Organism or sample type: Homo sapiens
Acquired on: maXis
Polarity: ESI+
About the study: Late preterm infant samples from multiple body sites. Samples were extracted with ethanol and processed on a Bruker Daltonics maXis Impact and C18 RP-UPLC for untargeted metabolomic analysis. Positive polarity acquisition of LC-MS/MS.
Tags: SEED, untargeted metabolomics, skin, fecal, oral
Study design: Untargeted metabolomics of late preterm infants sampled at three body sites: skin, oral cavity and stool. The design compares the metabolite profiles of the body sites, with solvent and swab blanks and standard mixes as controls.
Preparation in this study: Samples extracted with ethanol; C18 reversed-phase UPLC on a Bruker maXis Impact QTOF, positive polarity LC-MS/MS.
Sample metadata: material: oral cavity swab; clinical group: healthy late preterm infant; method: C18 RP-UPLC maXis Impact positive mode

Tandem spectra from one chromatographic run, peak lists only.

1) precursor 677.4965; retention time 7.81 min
677.4963[100%];366.1456[10%];365.1432[71%];338.1162[5%];337.1118[35%]

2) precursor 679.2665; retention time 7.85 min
677.4953[60%];366.1465[19%];365.1434[100%];338.1143[10%];337.1113[49%]

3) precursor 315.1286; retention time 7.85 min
150.0660[11%];149.0626[100%];105.0358[36%]

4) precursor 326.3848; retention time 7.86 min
326.3851[100%];187.2280[3%];186.2254[20%]

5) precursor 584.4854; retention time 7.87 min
584.4838[10%];568.4500[8%];567.4664[14%];558.0245[10%];484.3854[8%];483.3774[21%];371.2342[20%];270.3197[29%];267.1624[25%];197.2291[12%];189.1171[10%];178.1192[13%];177.1158[46%];133.0887[100%];89.0618[25%];85.1040[8%]

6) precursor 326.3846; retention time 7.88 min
326.3845[100%];187.2287[2%];186.2253[19%];184.2104[3%]

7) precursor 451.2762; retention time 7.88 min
451.2762[100%];449.3347[5%];435.3333[3%];407.0668[3%];396.2064[4%];395.2072[8%];383.3431[3%];233.1598[4%];205.1599[5%];197.0190[3%];151.1488[3%];105.0342[3%];89.0600[5%]

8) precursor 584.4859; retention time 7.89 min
582.3708[17%];567.4466[17%];371.2355[18%];337.1217[18%];270.3229[35%];267.1641[50%];197.2291[23%];177.1127[40%];134.0931[15%];133.0885[100%];89.0620[75%]

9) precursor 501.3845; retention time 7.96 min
501.3865[100%];499.3757[5%];149.0610[1%]

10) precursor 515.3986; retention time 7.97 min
515.4040[100%];513.3732[10%];513.3370[7%];285.0635[5%]

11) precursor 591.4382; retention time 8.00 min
589.4404[35%];429.3801[4%];413.3771[4%];412.3738[35%];411.3707[100%]

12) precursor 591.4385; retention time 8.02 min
589.4393[38%];429.3803[6%];413.3774[7%];412.3725[35%];411.3692[100%]

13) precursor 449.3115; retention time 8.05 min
449.3100[100%];447.3183[13%];447.2758[7%];446.3635[5%];337.1125[7%];331.2246[5%];133.0885[6%];89.0632[7%]

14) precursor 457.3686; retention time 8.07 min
455.3612[100%];455.2989[5%];440.3700[6%];439.3629[15%];438.3527[4%];437.3500[21%];422.3578[15%];421.3553[50%];403.3453[5%];215.1454[10%];193.1635[8%];189.1662[5%];187.1530[4%];173.1349[6%];133.1017[7%];119.0878[4%]

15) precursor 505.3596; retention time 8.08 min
505.3594[100%];503.3941[7%];502.3898[24%];337.1226[3%];163.0805[3%]

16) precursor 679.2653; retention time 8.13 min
677.4933[5%];367.1499[5%];366.1464[18%];365.1423[100%];338.1145[12%];337.1103[47%]

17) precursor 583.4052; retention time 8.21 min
583.4032[100%];581.4128[5%];563.3817[4%];484.3902[3%];483.3728[3%];337.1113[8%];267.1611[6%];262.9981[3%];244.9855[4%]

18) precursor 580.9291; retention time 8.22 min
449.1993[8%];393.1379[6%];375.1260[5%];337.0746[5%];319.0630[17%];275.0721[4%];264.0013[11%];262.9994[100%];244.9889[17%];237.0564[9%];235.0030[34%];219.0081[8%];216.9933[6%];199.0034[9%];180.9922[48%];162.9827[6%];152.9967[8%]

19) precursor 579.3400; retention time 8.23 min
449.2018[8%];393.1369[6%];375.1270[5%];319.0628[15%];291.0668[4%];281.0097[4%];264.0034[10%];262.9991[100%];244.9894[22%];237.0566[10%];235.0039[30%];219.0087[8%];216.9929[7%];199.0033[9%];180.9924[44%];162.9815[9%];152.9966[6%]

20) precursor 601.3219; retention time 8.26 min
601.3217[100%];546.2595[4%];545.2573[17%];528.2499[4%];527.2476[16%];501.2672[5%];500.2545[2%];499.2519[11%];472.1849[2%];471.1837[9%];443.1897[3%];427.1932[2%];316.1049[6%];315.1020[38%];260.0403[2%];259.0380[16%];179.0700[13%];177.0316[3%]

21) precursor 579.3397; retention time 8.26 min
449.2011[7%];393.1372[5%];375.1261[5%];319.0626[13%];264.0024[11%];262.9992[100%];244.9879[18%];237.0559[9%];235.0034[32%];219.0086[7%];216.9928[7%];199.0031[8%];180.9925[45%];162.9810[6%];152.9972[6%]

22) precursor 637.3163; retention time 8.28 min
637.3174[46%];583.2615[7%];582.2561[32%];581.2521[100%];526.1947[8%];525.1891[34%];469.1277[6%];394.0960[7%];393.0926[30%];337.0290[23%];147.1186[6%]

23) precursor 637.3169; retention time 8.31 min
637.3164[37%];583.2589[6%];582.2562[31%];581.2534[100%];526.1928[9%];525.1888[33%];469.1249[5%];394.0963[7%];393.0931[38%];337.0291[28%];239.0500[5%];147.1191[8%]

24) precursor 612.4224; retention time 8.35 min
612.4254[100%];610.3608[3%];609.9126[5%];609.4287[5%];609.3575[6%];543.2470[3%];317.1766[4%];269.1382[7%];180.9910[7%];175.1355[4%];117.0919[3%]

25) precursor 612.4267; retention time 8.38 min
612.4264[100%];610.4662[2%];609.9150[4%];609.4216[3%];609.3407[3%];561.2567[2%];431.2599[2%];389.2621[2%];337.1111[2%];317.1772[8%];315.0997[2%];287.1066[2%];283.2690[4%];269.1397[5%];259.0385[2%];199.0010[2%];180.9949[2%];117.0903[2%]

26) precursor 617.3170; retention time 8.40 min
617.3171[100%];615.4363[15%];613.9330[8%];561.2542[11%];558.0253[28%];540.0145[81%];477.9973[33%];476.0007[17%];455.9954[21%];415.9798[12%];413.9810[15%];393.9772[12%];389.1772[14%];317.1767[9%];315.1014[34%];269.1422[12%];259.0374[15%];179.0684[12%]

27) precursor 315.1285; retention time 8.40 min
150.0654[13%];149.0617[100%];106.0378[5%];105.0350[41%]

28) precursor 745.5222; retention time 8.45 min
745.5211[100%];743.5038[2%];742.4829[1%];365.1375[1%];337.1125[1%];310.2911[3%];309.2803[1%]

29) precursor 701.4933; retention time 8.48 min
701.4944[100%];699.4943[3%];407.0605[2%];365.1421[3%];337.1103[2%];311.2938[2%];310.2868[2%];309.2803[1%]

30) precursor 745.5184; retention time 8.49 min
745.5208[100%];743.4656[5%];365.1352[3%];337.1059[4%];310.2873[4%]

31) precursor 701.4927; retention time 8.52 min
701.4924[100%];699.4929[6%];699.4539[5%];698.4733[4%];439.3865[3%];407.0587[4%];401.2332[3%];365.1411[5%];184.0765[3%]

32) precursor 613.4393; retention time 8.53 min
613.4388[100%];611.9222[10%];611.4142[22%];610.3392[1%];337.1049[3%];331.1756[1%];317.1784[7%];309.2816[1%]

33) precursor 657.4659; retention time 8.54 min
657.4639[100%];655.4603[8%];654.4564[4%];339.1225[5%];338.1099[5%];337.0945[3%];309.2851[2%]

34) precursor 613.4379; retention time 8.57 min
613.4363[100%];611.9150[13%];611.4200[24%];610.3604[5%];337.1054[3%];317.1799[22%]

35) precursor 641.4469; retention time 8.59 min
641.4453[100%];639.4221[3%];638.4548[2%];621.4221[3%];563.3898[2%];505.3432[2%];447.3027[2%];447.2786[2%];389.2552[2%];338.1093[2%];337.1109[6%];331.2130[2%];326.2060[2%];325.2005[7%];227.1317[2%];175.1344[2%];117.0938[3%]

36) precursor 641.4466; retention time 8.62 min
641.4463[100%];639.3859[2%];621.4200[2%];505.3507[2%];447.2932[2%];389.2569[4%];345.2057[2%];338.1088[3%];337.1115[5%];325.2022[6%];305.1590[2%];186.1284[1%];157.1039[3%];117.0928[5%]

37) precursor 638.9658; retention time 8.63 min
637.4502[31%];637.4061[31%];637.3613[22%];635.4581[37%];635.4240[27%];505.3378[55%];447.3039[22%];445.2921[21%];389.2498[30%];337.1089[100%];325.2044[78%];313.2067[23%];283.2687[21%];233.1763[33%];175.1331[32%];157.1078[40%];149.0623[25%];117.0929[73%]

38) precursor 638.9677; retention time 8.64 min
637.4396[67%];637.3196[34%];621.4304[32%];581.2490[26%];563.3833[42%];505.3363[68%];389.2527[48%];338.1086[41%];337.1084[100%];331.2152[30%];325.2026[61%];244.1655[26%];233.1796[36%];186.1277[39%];175.1364[42%];117.0933[76%];115.0776[38%]

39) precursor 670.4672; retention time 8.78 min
670.4666[100%];668.5099[2%];667.5118[4%];667.4275[2%];505.3355[2%];447.2950[3%];389.2571[2%];365.1461[3%];337.1147[5%];175.1306[2%];117.0932[8%]

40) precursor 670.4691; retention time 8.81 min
670.4667[100%];668.5230[1%];667.5118[2%];622.4261[1%];621.4233[3%];563.3771[2%];505.3350[3%];448.3005[1%];447.2981[2%];389.2552[2%];365.1439[1%];337.1073[3%];313.2037[1%];233.1784[1%];186.1251[2%];175.1376[2%];157.1066[1%];117.0909[2%]

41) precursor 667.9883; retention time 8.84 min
665.4927[23%];665.4529[19%];622.4399[17%];621.4355[24%];563.3851[31%];505.3441[30%];447.2942[45%];389.2563[27%];337.1124[27%];331.2142[20%];313.2045[19%];233.1763[44%];233.0785[18%];186.1281[21%];175.1369[39%];157.1217[17%];117.0921[100%];81.0318[19%]

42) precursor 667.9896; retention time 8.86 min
665.4891[52%];665.4298[40%];621.4266[72%];564.3866[52%];563.3833[63%];505.3407[100%];447.3071[83%];409.1350[36%];389.2552[75%];337.1067[38%];331.2140[57%];186.1229[55%];175.1341[77%];157.1270[47%];157.1053[58%];117.0901[66%];115.0755[51%];87.0459[36%]

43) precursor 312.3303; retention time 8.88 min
312.3304[100%];149.0614[70%];105.0351[23%];88.0772[22%]

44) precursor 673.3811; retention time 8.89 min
673.3798[18%];671.4709[33%];670.9663[75%];670.4666[100%];669.9583[14%];407.2077[9%];365.1367[10%];337.1105[9%]

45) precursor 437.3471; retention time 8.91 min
437.3466[100%];423.3672[1%];419.3342[3%];287.2411[1%];283.2464[1%];235.1728[2%];213.1309[1%];191.1823[1%];175.1491[1%];173.1329[1%];149.1347[1%];137.1342[1%];109.1016[1%];95.0867[1%]

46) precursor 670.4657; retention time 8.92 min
670.4670[100%];668.4617[6%];668.4122[5%];667.5026[9%];667.4327[7%];459.3281[6%];365.1426[8%];337.1128[8%];325.2087[5%];197.0086[6%];187.0283[5%]

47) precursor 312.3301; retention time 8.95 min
312.3305[65%];150.0622[4%];149.0615[100%];135.0820[6%];116.9755[6%];105.0348[33%];102.0925[4%]

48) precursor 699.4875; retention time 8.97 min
699.4866[100%];697.4366[3%];563.3787[3%];505.3384[3%];459.3292[3%];337.1073[3%];311.2977[5%];175.1349[5%];157.1022[3%];117.0940[6%]

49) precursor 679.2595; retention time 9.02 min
366.1442[20%];365.1398[100%];338.1124[12%];337.1089[49%]

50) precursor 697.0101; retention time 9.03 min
695.4783[38%];693.4625[44%];679.4788[42%];621.4193[53%];563.3899[65%];505.3372[63%];448.3062[30%];447.2924[76%];389.2546[83%];337.1088[43%];313.2036[30%];255.1600[39%];233.1787[82%];215.1497[35%];175.1347[75%];157.1254[61%];157.1031[45%];117.0913[100%]

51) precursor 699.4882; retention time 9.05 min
699.4882[100%];697.4459[1%];680.4638[1%];679.4659[1%];621.4202[2%];563.3823[3%];506.3511[1%];505.3365[3%];447.3054[2%];389.2571[2%];337.1058[1%];331.2119[1%];313.2000[1%];233.1765[1%];175.1348[2%];157.1049[2%];117.0927[3%];115.0756[1%]

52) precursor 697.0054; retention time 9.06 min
695.4821[28%];694.4735[33%];693.4600[28%];679.4652[36%];621.4222[31%];563.3837[63%];506.3355[28%];505.3466[62%];448.3093[36%];447.2974[79%];389.2552[100%];371.2360[27%];337.1073[24%];331.2173[33%];313.2043[25%];175.1343[100%];157.1059[35%];117.0926[88%]

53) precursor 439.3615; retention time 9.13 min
439.3628[100%];421.3477[4%];315.2243[4%];301.2168[5%];287.2378[8%];233.1537[9%];205.1637[5%];191.1436[5%];189.1641[5%];177.1284[6%];175.1478[5%];173.1337[6%];163.1089[4%];149.1341[5%];147.1186[4%];137.1306[4%];109.1028[7%];95.0871[4%]

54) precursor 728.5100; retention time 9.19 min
728.5090[100%];725.4928[3%];724.9803[2%];621.4243[2%];564.3744[1%];563.3807[2%];505.3407[3%];447.2993[2%];389.2604[2%];337.1088[2%];331.2135[2%];233.1762[2%];175.1332[2%];157.1098[2%];117.0918[2%]

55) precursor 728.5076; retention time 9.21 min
728.5094[100%];725.4836[1%];724.9820[1%];679.4683[2%];621.4247[2%];563.3839[3%];505.3433[3%];447.3002[3%];389.2563[3%];337.1077[1%];331.2102[2%];313.2020[1%];233.1765[1%];186.1239[2%];175.1344[2%];157.1057[1%];117.0918[3%];115.0776[1%]

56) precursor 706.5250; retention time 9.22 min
703.4534[5%];366.1440[25%];365.1399[100%];365.0958[7%];338.1097[5%];337.1092[9%];233.1755[6%];175.1352[12%];157.1258[7%];137.1061[6%];117.0918[25%];115.0772[9%];108.0864[11%];99.0806[6%];87.0454[8%]

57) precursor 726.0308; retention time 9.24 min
724.4833[29%];723.4065[44%];679.4719[33%];621.4323[41%];563.3821[70%];506.3396[40%];505.3404[70%];503.3220[33%];447.3000[67%];389.2528[36%];337.1071[53%];331.2119[43%];313.2012[28%];233.1759[51%];186.1260[51%];175.1352[63%];157.1057[34%];117.0921[100%]

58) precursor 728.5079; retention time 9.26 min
728.5073[100%];679.4725[2%];621.4332[2%];564.3821[1%];563.3869[2%];505.3425[4%];448.3125[1%];447.2949[4%];389.2524[3%];337.1059[5%];331.2098[1%];313.1992[1%];233.1793[1%];215.1479[1%];186.1273[2%];175.1342[4%];157.1048[1%];117.0911[3%]

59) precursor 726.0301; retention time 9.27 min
723.4083[20%];679.4655[30%];621.4267[26%];563.3814[39%];505.3388[38%];448.2954[18%];447.2988[61%];389.2561[53%];338.1076[27%];337.1063[100%];331.2113[29%];233.1785[23%];186.1259[23%];175.1354[39%];157.1229[22%];157.1043[19%];117.0927[76%];115.0761[27%]

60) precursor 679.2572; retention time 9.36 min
366.1432[22%];365.1394[100%];338.1120[9%];337.1071[44%]
